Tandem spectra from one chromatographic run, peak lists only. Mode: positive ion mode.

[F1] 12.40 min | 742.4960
- 178.058(577)
- 197.123(734)
- 359.179(484)
- 418.495(750)
- 420.352(905)
- 502.375(999)
- 570.369(625)
- 632.340(625)
- 663.472(453)
- 737.416(562)

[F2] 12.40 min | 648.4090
- 160.111(938)
- 320.232(446)
- 360.294(430)
- 365.268(753)
- 478.199(999)
- 495.345(523)
- 607.392(477)
- 621.320(553)
- 630.326(507)
- 636.046(461)

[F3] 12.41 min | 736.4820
- 127.111(21)
- 243.164(21)
- 401.202(22)
- 472.975(22)
- 540.424(29)
- 679.344(19)
- 695.860(23)
- 706.508(39)
- 728.396(21)
- 736.492(999)

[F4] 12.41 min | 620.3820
- 115.079(999)
- 121.109(744)
- 134.079(680)
- 233.177(680)
- 334.189(638)
- 558.503(893)
- 562.189(999)
- 586.364(829)
- 605.711(680)
- 614.690(723)

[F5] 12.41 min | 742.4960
- 310.869(245)
- 311.302(285)
- 349.119(326)
- 387.153(652)
- 392.070(265)
- 405.259(357)
- 558.378(306)
- 597.321(275)
- 598.742(448)
- 611.363(999)

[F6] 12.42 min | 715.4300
- 469.130(103)
- 518.324(86)
- 557.368(190)
- 560.296(140)
- 563.502(103)
- 574.477(130)
- 684.423(116)
- 687.135(150)
- 699.467(90)
- 715.421(999)

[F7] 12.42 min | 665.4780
- 276.174(563)
- 299.211(999)
- 325.157(527)
- 364.149(509)
- 377.073(618)
- 408.255(472)
- 449.147(581)
- 511.285(490)
- 617.386(509)
- 624.319(745)

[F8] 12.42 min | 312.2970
- 102.097(25)
- 116.108(28)
- 149.100(23)
- 256.264(999)
- 256.284(58)
- 257.268(141)

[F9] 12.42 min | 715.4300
- 131.090(43)
- 137.107(43)
- 237.165(62)
- 273.190(36)
- 525.306(40)
- 640.386(42)
- 643.502(38)
- 654.327(36)
- 698.419(35)
- 715.439(999)

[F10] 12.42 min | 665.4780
- 208.129(96)
- 297.205(212)
- 311.301(118)
- 408.943(135)
- 421.977(76)
- 518.480(89)
- 628.472(81)
- 634.859(89)
- 648.472(74)
- 665.482(999)

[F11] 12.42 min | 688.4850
- 171.103(281)
- 191.111(272)
- 227.133(999)
- 301.084(300)
- 458.389(736)
- 483.374(372)
- 532.985(318)
- 622.431(285)
- 625.344(336)
- 642.166(481)

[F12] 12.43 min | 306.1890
- 192.096(257)
- 207.107(558)
- 208.121(999)
- 222.127(533)
- 250.154(409)
- 264.174(533)
- 277.094(342)
- 277.183(628)
- 278.106(514)
- 306.192(376)

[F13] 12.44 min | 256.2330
- 79.053(168)
- 88.076(642)
- 99.086(168)
- 102.088(247)
- 102.094(999)
- 111.045(181)
- 116.106(398)
- 117.119(208)
- 121.109(168)
- 229.096(159)

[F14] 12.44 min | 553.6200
- 133.089(194)
- 281.060(201)
- 284.264(201)
- 285.831(232)
- 291.182(217)
- 352.137(410)
- 403.253(287)
- 497.395(225)
- 513.303(999)
- 514.298(186)

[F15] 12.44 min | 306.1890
- 107.049(414)
- 160.059(372)
- 196.122(351)
- 221.119(468)
- 222.121(489)
- 237.228(351)
- 262.154(436)
- 264.090(383)
- 280.256(478)
- 306.185(999)

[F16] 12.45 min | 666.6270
- 311.297(999)
- 312.301(113)

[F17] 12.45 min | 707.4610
- 233.184(999)
- 257.133(408)
- 265.149(565)
- 313.178(355)
- 321.190(460)
- 345.171(644)
- 431.350(605)
- 547.486(670)
- 630.981(342)
- 663.219(408)

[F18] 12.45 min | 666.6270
- 311.296(999)
- 312.299(103)

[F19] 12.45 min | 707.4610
- 108.084(33)
- 121.071(32)
- 307.263(42)
- 364.283(49)
- 432.311(57)
- 487.330(57)
- 586.971(41)
- 623.892(39)
- 698.859(95)
- 707.468(999)

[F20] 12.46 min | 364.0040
- 119.075(105)
- 155.043(96)
- 155.053(224)
- 155.065(92)
- 245.988(170)
- 281.951(999)
- 281.965(757)
- 282.142(112)
- 282.959(221)
- 347.285(109)

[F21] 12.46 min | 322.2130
- 81.071(137)
- 107.085(219)
- 121.067(263)
- 155.050(373)
- 184.004(225)
- 196.116(225)
- 203.193(159)
- 206.116(219)
- 267.154(313)
- 281.954(999)

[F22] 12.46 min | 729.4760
- 159.107(623)
- 313.205(426)
- 325.272(426)
- 535.437(410)
- 572.768(426)
- 576.018(999)
- 645.340(655)
- 711.659(639)
- 712.651(770)
- 718.467(491)

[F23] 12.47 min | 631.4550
- 123.087(934)
- 135.082(891)
- 135.123(738)
- 208.185(999)
- 211.136(717)
- 412.165(608)
- 461.787(651)
- 531.217(825)
- 560.373(782)
- 613.456(825)

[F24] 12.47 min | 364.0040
- 119.079(91)
- 151.073(37)
- 155.049(107)
- 182.120(37)
- 245.975(118)
- 281.948(301)
- 281.960(999)
- 282.962(78)
- 283.258(48)
- 347.200(53)

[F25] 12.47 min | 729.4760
- 224.110(270)
- 291.062(527)
- 442.338(264)
- 486.301(199)
- 495.281(186)
- 589.485(309)
- 643.450(328)
- 685.415(225)
- 688.971(212)
- 729.473(999)

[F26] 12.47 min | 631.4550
- 101.067(481)
- 164.120(518)
- 185.134(537)
- 293.219(518)
- 311.957(518)
- 328.989(740)
- 368.405(777)
- 464.244(999)
- 562.377(537)
- 572.295(740)

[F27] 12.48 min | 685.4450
- 125.056(577)
- 207.030(555)
- 221.075(821)
- 237.036(999)
- 333.208(577)
- 440.999(599)
- 600.268(511)
- 629.029(533)
- 667.408(755)
- 667.461(888)

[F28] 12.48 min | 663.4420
- 173.141(36)
- 279.087(26)
- 342.199(28)
- 501.156(28)
- 552.346(30)
- 577.443(47)
- 607.371(36)
- 607.414(32)
- 623.301(37)
- 663.448(999)

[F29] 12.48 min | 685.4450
- 122.104(617)
- 152.113(471)
- 309.960(449)
- 325.189(415)
- 440.800(999)
- 450.230(370)
- 554.429(314)
- 573.370(628)
- 604.183(572)
- 669.357(326)

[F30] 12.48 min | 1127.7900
- 100.967(129)
- 418.396(162)
- 447.291(95)
- 710.719(124)
- 776.531(167)
- 870.525(95)
- 903.522(110)
- 981.077(110)
- 1074.097(119)
- 1127.802(999)

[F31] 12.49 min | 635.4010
- 189.056(470)
- 227.127(646)
- 250.170(607)
- 266.027(999)
- 301.170(489)
- 392.265(724)
- 406.337(568)
- 533.253(489)
- 581.302(803)
- 594.344(607)

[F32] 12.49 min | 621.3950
- 87.046(73)
- 130.104(71)
- 209.122(98)
- 268.290(69)
- 276.200(100)
- 370.210(69)
- 389.245(95)
- 392.258(125)
- 540.938(105)
- 621.402(999)

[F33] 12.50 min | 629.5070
- 249.188(216)
- 292.198(999)
- 309.168(126)
- 473.295(102)
- 499.334(102)
- 529.297(114)
- 567.420(253)
- 569.513(126)
- 569.594(114)
- 583.361(126)

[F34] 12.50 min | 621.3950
- 134.023(759)
- 147.086(959)
- 335.204(500)
- 387.228(999)
- 389.216(480)
- 430.293(759)
- 438.260(559)
- 448.059(500)
- 463.310(599)
- 534.413(679)

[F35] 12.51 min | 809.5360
- 129.088(53)
- 214.979(45)
- 505.613(45)
- 516.277(51)
- 656.266(57)
- 673.434(63)
- 724.317(96)
- 792.714(216)
- 806.356(114)
- 809.534(999)

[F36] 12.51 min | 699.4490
- 245.959(71)
- 296.036(67)
- 311.312(146)
- 419.847(60)
- 427.218(72)
- 475.828(82)
- 512.398(61)
- 545.328(96)
- 598.422(57)
- 699.453(999)

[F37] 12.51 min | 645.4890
- 164.086(348)
- 238.170(337)
- 309.158(999)
- 363.260(315)
- 414.192(326)
- 459.294(423)
- 464.751(358)
- 533.361(521)
- 599.430(412)
- 605.289(532)

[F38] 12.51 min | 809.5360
- 291.985(62)
- 313.998(73)
- 350.925(62)
- 385.229(75)
- 475.203(73)
- 540.201(81)
- 549.375(147)
- 764.452(83)
- 768.933(58)
- 809.538(999)

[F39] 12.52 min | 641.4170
- 175.106(469)
- 283.262(999)
- 325.712(838)
- 401.168(738)
- 415.108(520)
- 425.278(520)
- 502.761(838)
- 519.328(503)
- 609.632(469)
- 623.510(905)

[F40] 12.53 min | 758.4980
- 143.031(113)
- 301.153(134)
- 420.189(97)
- 577.575(269)
- 584.898(239)
- 585.436(113)
- 691.324(147)
- 732.431(143)
- 751.790(382)
- 758.489(999)

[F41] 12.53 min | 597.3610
- 126.060(763)
- 175.134(490)
- 228.991(527)
- 313.284(672)
- 360.198(999)
- 418.285(599)
- 430.298(490)
- 479.302(781)
- 556.288(817)
- 597.356(765)

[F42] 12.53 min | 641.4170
- 222.188(574)
- 257.174(871)
- 411.190(999)
- 412.000(553)
- 477.157(829)
- 551.167(871)
- 557.882(574)
- 579.373(935)
- 596.420(787)
- 624.385(744)

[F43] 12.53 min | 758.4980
- 234.156(67)
- 268.174(54)
- 358.356(149)
- 421.032(77)
- 454.345(54)
- 506.128(82)
- 548.375(241)
- 607.898(113)
- 738.341(85)
- 758.502(999)

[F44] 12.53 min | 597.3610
- 129.072(254)
- 193.143(298)
- 297.735(228)
- 325.086(237)
- 359.040(447)
- 430.195(254)
- 482.308(491)
- 554.406(333)
- 557.278(324)
- 580.398(999)

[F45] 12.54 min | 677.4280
- 390.294(685)
- 468.219(742)
- 540.915(685)
- 555.379(713)
- 567.403(685)
- 579.218(628)
- 592.289(713)
- 650.761(713)
- 655.437(999)
- 659.483(685)

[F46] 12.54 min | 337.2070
- 117.076(476)
- 128.112(745)
- 133.103(507)
- 149.059(745)
- 150.098(444)
- 185.145(428)
- 220.162(555)
- 256.262(793)
- 279.094(999)
- 279.188(555)

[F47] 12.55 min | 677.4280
- 139.036(410)
- 253.013(525)
- 263.064(999)
- 282.225(397)
- 345.253(384)
- 419.743(512)
- 428.212(358)
- 562.355(602)
- 641.427(512)
- 642.431(564)

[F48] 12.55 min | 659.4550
- 104.992(195)
- 131.104(239)
- 145.090(355)
- 431.177(224)
- 515.099(275)
- 517.268(203)
- 540.365(224)
- 559.358(217)
- 631.371(203)
- 659.456(999)

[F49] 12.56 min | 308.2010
- 80.020(348)
- 98.986(565)
- 105.036(362)
- 131.086(565)
- 152.112(333)
- 175.113(391)
- 219.151(999)
- 221.154(319)
- 226.064(941)
- 265.175(362)

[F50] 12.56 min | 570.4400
- 89.059(650)
- 133.080(747)
- 193.077(378)
- 293.179(999)
- 327.198(330)
- 391.707(466)
- 441.264(262)
- 535.425(427)
- 542.439(378)
- 552.373(417)

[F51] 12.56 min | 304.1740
- 151.117(195)
- 215.104(245)
- 234.121(240)
- 246.132(210)
- 247.138(704)
- 260.141(200)
- 261.152(999)
- 262.151(215)
- 275.160(285)
- 275.176(229)

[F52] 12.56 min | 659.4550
- 117.095(304)
- 177.021(271)
- 197.119(597)
- 219.202(315)
- 233.168(282)
- 360.170(749)
- 476.236(282)
- 492.286(391)
- 503.674(326)
- 522.878(999)

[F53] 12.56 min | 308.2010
- 91.050(519)
- 91.057(461)
- 137.129(500)
- 146.098(480)
- 197.123(749)
- 224.124(480)
- 234.130(519)
- 235.135(999)
- 257.770(595)
- 308.200(660)

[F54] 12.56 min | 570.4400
- 71.086(400)
- 89.064(999)
- 133.085(506)
- 217.053(400)
- 277.061(373)
- 281.215(506)
- 430.315(373)
- 459.183(480)
- 511.233(400)
- 570.435(826)

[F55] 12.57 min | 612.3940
- 147.007(510)
- 247.242(653)
- 252.172(795)
- 272.925(530)
- 312.294(958)
- 332.182(530)
- 380.723(571)
- 550.445(999)
- 567.814(530)
- 595.434(530)

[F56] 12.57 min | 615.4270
- 177.098(685)
- 293.218(999)
- 314.231(999)
- 320.246(685)
- 415.230(885)
- 492.197(771)
- 530.354(685)
- 559.225(828)
- 566.819(971)
- 598.495(942)

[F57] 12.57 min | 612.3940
- 133.087(557)
- 279.189(730)
- 396.083(710)
- 437.532(999)
- 471.571(749)
- 544.914(500)
- 546.745(787)
- 552.362(480)
- 555.408(538)
- 592.704(672)

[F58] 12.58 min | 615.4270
- 133.090(860)
- 177.019(790)
- 204.022(627)
- 221.050(674)
- 329.168(999)
- 409.997(604)
- 437.151(650)
- 445.335(627)
- 519.325(720)
- 571.424(767)

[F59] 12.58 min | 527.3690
- 173.132(744)
- 219.079(956)
- 295.131(850)
- 387.311(850)
- 418.666(765)
- 468.253(850)
- 469.380(999)
- 488.102(956)
- 499.255(765)
- 510.498(850)

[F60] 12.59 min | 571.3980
- 95.092(629)
- 121.107(848)
- 169.067(424)
- 171.158(793)
- 217.203(999)
- 234.163(397)
- 324.362(588)
- 351.283(438)
- 400.724(424)
- 515.318(493)

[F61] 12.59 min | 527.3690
- 71.917(555)
- 97.067(611)
- 189.061(685)
- 258.826(536)
- 260.168(518)
- 268.146(518)
- 291.218(611)
- 329.390(573)
- 354.899(999)
- 401.211(851)

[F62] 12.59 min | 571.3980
- 60.056(756)
- 153.092(648)
- 273.032(837)
- 315.133(918)
- 342.166(999)
- 428.299(702)
- 449.290(675)
- 518.362(675)
- 527.382(675)
- 553.425(675)

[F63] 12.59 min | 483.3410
- 129.102(539)
- 137.130(539)
- 286.062(520)
- 329.179(539)
- 329.192(915)
- 371.313(880)
- 382.167(759)
- 391.253(520)
- 443.237(620)
- 443.305(999)

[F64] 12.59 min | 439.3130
- 112.093(999)
- 151.148(582)
- 199.069(475)
- 221.094(417)
- 239.179(446)
- 243.118(301)
- 329.294(339)
- 395.229(271)
- 399.201(291)
- 421.250(271)

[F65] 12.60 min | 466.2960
- 109.112(515)
- 110.038(406)
- 190.055(546)
- 205.091(500)
- 206.897(515)
- 224.954(546)
- 340.990(452)
- 385.169(999)
- 422.232(515)
- 425.212(546)

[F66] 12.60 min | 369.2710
- 111.116(420)
- 149.063(420)
- 165.132(525)
- 179.153(508)
- 198.127(561)
- 223.071(719)
- 267.000(876)
- 267.154(999)
- 333.238(561)
- 335.086(490)

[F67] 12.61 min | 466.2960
- 85.092(549)
- 135.013(749)
- 202.089(483)
- 253.887(699)
- 290.932(566)
- 295.215(999)
- 310.978(782)
- 344.200(500)
- 377.265(649)
- 385.174(599)

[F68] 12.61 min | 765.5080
- 289.038(30)
- 315.945(25)
- 441.250(26)
- 498.222(30)
- 576.887(43)
- 648.576(33)
- 715.351(31)
- 751.956(42)
- 755.439(47)
- 765.517(999)

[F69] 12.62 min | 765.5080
- 206.916(35)
- 333.188(39)
- 343.269(95)
- 450.175(66)
- 630.329(59)
- 659.937(76)
- 695.350(35)
- 724.996(40)
- 735.490(34)
- 765.503(999)

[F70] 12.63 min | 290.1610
- 127.057(781)
- 147.067(386)
- 149.029(564)
- 166.955(534)
- 172.845(405)
- 219.208(504)
- 234.135(435)
- 248.987(524)
- 249.989(999)
- 250.002(696)

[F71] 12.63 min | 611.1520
- 151.097(999)
- 281.055(302)
- 342.024(285)
- 355.063(441)
- 371.256(269)
- 409.193(462)
- 414.183(252)
- 506.464(235)
- 549.448(227)
- 594.377(319)

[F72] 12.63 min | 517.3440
- 116.080(161)
- 227.986(155)
- 281.052(192)
- 298.190(136)
- 364.181(179)
- 418.249(142)
- 429.281(161)
- 443.178(148)
- 486.034(186)
- 517.339(999)

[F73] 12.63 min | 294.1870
- 79.054(453)
- 91.056(480)
- 105.072(573)
- 133.066(999)
- 154.122(453)
- 165.092(426)
- 194.987(373)
- 199.040(466)
- 211.079(679)
- 258.083(440)

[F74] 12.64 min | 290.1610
- 149.028(281)
- 150.037(267)
- 218.100(353)
- 231.068(396)
- 248.985(257)
- 248.997(999)
- 250.977(396)
- 260.142(216)
- 260.156(303)
- 282.178(223)

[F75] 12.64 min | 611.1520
- 133.093(999)
- 221.089(362)
- 260.168(329)
- 279.161(758)
- 295.240(472)
- 350.272(428)
- 356.062(461)
- 419.294(406)
- 581.373(340)
- 593.384(373)

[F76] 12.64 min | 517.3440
- 135.084(491)
- 235.140(425)
- 239.144(524)
- 308.223(507)
- 376.294(999)
- 472.308(425)
- 477.377(573)
- 490.357(589)
- 499.236(655)
- 499.446(851)

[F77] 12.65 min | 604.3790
- 97.852(550)
- 216.920(391)
- 243.168(405)
- 275.008(362)
- 292.188(999)
- 372.995(695)
- 412.214(376)
- 459.397(478)
- 561.369(535)
- 568.404(492)

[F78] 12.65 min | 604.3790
- 187.021(717)
- 213.118(608)
- 222.176(890)
- 288.177(803)
- 293.179(912)
- 333.060(738)
- 335.922(543)
- 359.807(586)
- 573.415(999)
- 586.636(608)

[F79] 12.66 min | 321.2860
- 69.069(525)
- 81.070(743)
- 93.072(377)
- 95.084(714)
- 95.089(522)
- 97.103(655)
- 107.087(309)
- 109.103(999)
- 121.100(377)
- 135.118(739)

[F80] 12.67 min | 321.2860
- 69.070(329)
- 81.070(619)
- 83.086(441)
- 93.071(387)
- 95.086(999)
- 97.102(578)
- 107.086(244)
- 109.101(539)
- 121.102(386)
- 135.116(313)

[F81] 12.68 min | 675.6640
- 303.309(94)
- 321.315(203)
- 322.319(32)
- 338.342(999)
- 339.347(142)

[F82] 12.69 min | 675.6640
- 135.118(23)
- 303.308(92)
- 321.318(185)
- 322.319(31)
- 338.342(999)
- 339.348(217)

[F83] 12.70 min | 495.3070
- 123.944(82)
- 283.173(62)
- 291.222(105)
- 323.187(76)
- 327.135(85)
- 383.206(999)
- 384.203(83)
- 384.220(129)
- 392.263(66)
- 455.353(216)

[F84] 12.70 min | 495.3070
- 89.064(84)
- 93.071(99)
- 133.086(94)
- 216.980(72)
- 271.085(318)
- 337.199(90)
- 383.207(999)
- 455.250(67)
- 455.343(178)
- 455.359(293)

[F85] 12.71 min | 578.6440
- 89.063(459)
- 164.111(333)
- 173.121(321)
- 178.187(345)
- 258.195(459)
- 293.213(321)
- 439.213(608)
- 497.449(562)
- 521.387(367)
- 539.048(999)

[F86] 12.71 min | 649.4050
- 175.095(465)
- 175.133(784)
- 283.100(723)
- 334.061(431)
- 349.280(999)
- 366.236(517)
- 367.711(448)
- 394.273(620)
- 462.945(448)
- 620.473(534)

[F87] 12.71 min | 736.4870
- 292.112(29)
- 411.318(29)
- 443.229(37)
- 474.455(30)
- 562.364(48)
- 655.397(27)
- 690.462(35)
- 692.484(30)
- 695.405(37)
- 736.490(999)

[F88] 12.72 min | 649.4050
- 155.108(50)
- 164.124(68)
- 186.127(164)
- 234.176(47)
- 242.195(64)
- 249.931(61)
- 427.225(54)
- 615.779(45)
- 621.020(82)
- 649.411(999)

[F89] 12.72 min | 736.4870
- 337.246(43)
- 371.335(36)
- 396.260(138)
- 465.222(45)
- 519.278(53)
- 587.137(36)
- 654.956(50)
- 672.319(84)
- 728.002(36)
- 736.497(999)

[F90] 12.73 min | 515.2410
- 175.129(117)
- 213.101(165)
- 260.174(126)
- 311.200(139)
- 363.159(196)
- 363.178(999)
- 419.229(135)
- 428.322(178)
- 457.332(148)
- 496.393(117)

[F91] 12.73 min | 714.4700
- 220.131(183)
- 367.973(140)
- 370.184(95)
- 481.351(101)
- 519.360(88)
- 542.439(122)
- 562.932(159)
- 569.990(101)
- 629.443(92)
- 714.472(999)

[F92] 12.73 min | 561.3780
- 117.089(187)
- 167.149(268)
- 306.116(196)
- 307.109(259)
- 380.221(205)
- 413.212(348)
- 427.200(464)
- 439.821(544)
- 472.780(402)
- 520.269(999)

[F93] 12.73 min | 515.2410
- 146.995(213)
- 362.325(219)
- 363.168(447)
- 363.181(999)
- 395.301(219)
- 399.102(168)
- 419.236(314)
- 422.187(241)
- 472.497(320)
- 490.477(297)

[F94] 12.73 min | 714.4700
- 314.138(362)
- 330.177(396)
- 387.247(620)
- 407.295(413)
- 476.278(396)
- 511.081(448)
- 517.377(999)
- 543.249(500)
- 610.241(431)
- 658.380(396)

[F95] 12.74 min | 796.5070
- 397.803(34)
- 470.311(33)
- 508.828(31)
- 521.063(35)
- 524.286(25)
- 576.320(35)
- 675.870(30)
- 780.557(53)
- 784.222(27)
- 796.516(999)

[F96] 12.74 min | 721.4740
- 154.109(659)
- 306.093(795)
- 431.019(636)
- 505.355(999)
- 529.680(863)
- 582.013(590)
- 607.014(704)
- 687.439(863)
- 702.097(681)
- 705.323(590)

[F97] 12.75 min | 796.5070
- 237.178(640)
- 352.316(779)
- 478.425(479)
- 562.089(479)
- 591.378(620)
- 604.339(999)
- 606.902(979)
- 714.970(659)
- 737.484(740)
- 788.870(520)

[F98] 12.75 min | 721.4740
- 139.109(666)
- 407.287(696)
- 445.300(726)
- 499.353(726)
- 544.936(696)
- 585.352(999)
- 664.186(847)
- 671.934(757)
- 674.638(666)
- 681.386(787)

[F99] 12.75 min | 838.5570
- 291.235(66)
- 609.871(93)
- 624.234(60)
- 628.010(96)
- 774.412(63)
- 787.827(72)
- 796.514(75)
- 805.029(63)
- 807.892(63)
- 838.547(999)

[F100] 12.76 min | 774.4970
- 184.074(34)
- 223.092(35)
- 227.076(51)
- 343.118(27)
- 465.369(22)
- 491.830(37)
- 528.095(19)
- 531.744(26)
- 669.311(17)
- 774.499(999)

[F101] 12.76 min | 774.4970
- 178.129(24)
- 184.075(30)
- 184.083(28)
- 215.139(38)
- 221.166(18)
- 358.214(23)
- 414.257(19)
- 468.473(18)
- 679.590(19)
- 774.500(999)

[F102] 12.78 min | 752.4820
- 212.146(12)
- 312.194(15)
- 349.428(18)
- 461.950(12)
- 522.131(38)
- 572.108(16)
- 630.491(15)
- 668.402(12)
- 750.245(19)
- 752.493(999)

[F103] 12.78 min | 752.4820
- 223.138(21)
- 301.088(16)
- 371.996(18)
- 423.259(19)
- 580.330(18)
- 692.381(16)
- 694.393(15)
- 710.040(19)
- 735.624(17)
- 752.489(999)

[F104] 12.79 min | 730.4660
- 239.143(15)
- 377.722(19)
- 441.345(19)
- 457.340(14)
- 491.394(10)
- 589.482(16)
- 590.484(16)
- 636.913(16)
- 708.449(23)
- 730.477(999)

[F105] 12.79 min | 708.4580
- 211.158(9)
- 297.037(17)
- 341.160(14)
- 445.406(10)
- 582.695(9)
- 600.413(8)
- 625.688(10)
- 626.983(10)
- 634.257(9)
- 708.466(999)

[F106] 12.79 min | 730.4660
- 97.074(20)
- 412.273(11)
- 528.816(11)
- 652.704(16)
- 690.408(10)
- 690.511(10)
- 696.062(14)
- 696.795(10)
- 702.811(10)
- 730.475(999)

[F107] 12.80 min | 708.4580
- 171.059(11)
- 416.239(10)
- 436.262(9)
- 455.384(17)
- 506.364(8)
- 519.376(11)
- 607.403(14)
- 614.818(8)
- 663.460(9)
- 708.462(999)

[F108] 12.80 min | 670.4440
- 123.119(828)
- 189.128(714)
- 269.187(885)
- 290.144(885)
- 296.816(856)
- 322.182(828)
- 399.171(799)
- 588.292(942)
- 594.388(828)
- 604.352(999)

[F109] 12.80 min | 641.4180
- 205.104(333)
- 282.309(321)
- 283.170(345)
- 323.133(333)
- 481.259(999)
- 491.197(309)
- 528.329(309)
- 535.358(309)
- 538.307(357)
- 633.842(369)

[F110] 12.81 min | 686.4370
- 138.908(999)
- 259.177(902)
- 302.130(902)
- 347.160(999)
- 348.215(773)
- 429.085(870)
- 471.201(773)
- 618.250(806)
- 641.066(838)
- 657.403(806)

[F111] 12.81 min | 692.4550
- 133.087(772)
- 155.191(999)
- 171.112(802)
- 262.140(635)
- 301.073(590)
- 423.219(802)
- 550.432(666)
- 603.386(681)
- 618.911(514)
- 635.434(969)

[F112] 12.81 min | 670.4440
- 109.091(817)
- 133.081(878)
- 230.891(878)
- 239.171(787)
- 320.202(878)
- 388.346(908)
- 521.317(999)
- 549.223(817)
- 621.919(848)
- 651.919(787)

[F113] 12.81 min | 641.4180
- 149.955(433)
- 188.105(999)
- 265.180(433)
- 383.003(471)
- 505.321(452)
- 540.493(471)
- 542.421(716)
- 610.408(547)
- 612.091(584)
- 623.419(471)

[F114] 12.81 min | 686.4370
- 591.147(999)
- 603.851(938)
- 649.214(878)

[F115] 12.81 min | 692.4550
- 353.288(221)
- 366.182(181)
- 469.300(174)
- 490.923(208)
- 543.302(194)
- 560.906(188)
- 601.069(221)
- 619.410(318)
- 664.453(362)
- 684.978(999)

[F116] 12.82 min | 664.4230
- 108.092(896)
- 117.090(661)
- 133.091(705)
- 175.133(837)
- 251.217(455)
- 340.263(441)
- 422.251(588)
- 444.232(573)
- 497.227(485)
- 604.968(999)

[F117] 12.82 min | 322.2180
- 96.049(164)
- 115.011(157)
- 125.906(179)
- 144.094(207)
- 178.043(179)
- 210.128(193)
- 280.132(193)
- 281.051(286)
- 282.218(164)
- 322.217(999)

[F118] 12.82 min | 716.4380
- 225.146(56)
- 266.180(88)
- 374.306(90)
- 415.089(58)
- 457.320(69)
- 503.312(72)
- 519.461(58)
- 630.269(67)
- 681.513(56)
- 716.447(999)

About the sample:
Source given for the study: cover crops
Preparation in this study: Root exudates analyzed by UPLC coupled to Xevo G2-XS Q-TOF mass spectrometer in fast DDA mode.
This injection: material: root exudate
Project: CoverCrop RootExudates LCMS/MS DDA
Keywords: cover crops
